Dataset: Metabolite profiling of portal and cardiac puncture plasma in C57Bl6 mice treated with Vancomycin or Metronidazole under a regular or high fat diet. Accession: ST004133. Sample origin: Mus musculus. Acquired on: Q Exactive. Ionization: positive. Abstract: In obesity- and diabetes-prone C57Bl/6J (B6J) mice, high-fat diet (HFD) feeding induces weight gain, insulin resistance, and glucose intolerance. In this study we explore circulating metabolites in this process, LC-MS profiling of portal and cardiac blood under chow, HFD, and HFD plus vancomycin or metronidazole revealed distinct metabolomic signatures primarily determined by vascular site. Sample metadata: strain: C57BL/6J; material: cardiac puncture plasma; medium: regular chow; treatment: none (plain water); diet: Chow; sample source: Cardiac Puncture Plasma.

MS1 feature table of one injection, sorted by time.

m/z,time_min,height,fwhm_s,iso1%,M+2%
128.070,11.85,1.8e5,4,-,-
79.021,11.87,2.6e6,5,-,-
118.086,11.88,2.1e5,6,-,-
132.101,11.91,2.1e5,15,-,-
128.070,11.91,1.9e5,11,-,-
79.021,11.94,2.4e6,1,-,-
84.959,11.97,1.9e5,51,-,-
118.064,12.01,1.8e5,60,-,-
79.021,12.02,2.4e6,1,-,-
167.012,12.02,7.3e5,11,-,-
79.021,12.04,2.4e6,2,-,-
171.148,12.06,5.4e5,20,-,-
167.012,12.08,7.1e5,3,-,-
167.012,12.10,6.8e5,2,-,-
128.070,12.11,1.8e5,7,-,-
171.148,12.13,5.6e5,12,-,-
125.985,12.15,8.3e5,11,-,-
167.012,12.16,7.5e5,6,-,-
144.981,12.17,3.4e5,24,-,-
79.021,12.18,2.7e6,7,-,-
163.132,12.18,7.2e5,25,-,-
75.099,12.22,4.2e5,1,-,-
79.021,12.25,2.5e6,6,-,-
167.012,12.28,7.1e5,26,-,-
102.127,12.29,2.3e6,5,-,-
118.085,12.30,5.2e5,1,8,-
162.111,12.30,2.8e5,1,-,-
128.070,12.30,1.8e5,3,-,-
171.148,12.30,5.0e5,2,-,-
79.021,12.33,2.4e6,2,-,-
128.070,12.33,1.7e5,2,-,-
102.127,12.35,2.3e6,13,-,-
79.021,12.36,2.6e6,3,-,-
75.099,12.36,4.0e5,1,-,-
75.100,12.37,4.0e5,2,-,-
79.021,12.38,2.4e6,2,-,-
79.021,12.43,2.6e6,6,-,-
171.148,12.44,5.3e5,9,-,-
79.021,12.51,2.6e6,2,-,-
132.101,12.53,1.9e5,8,-,-
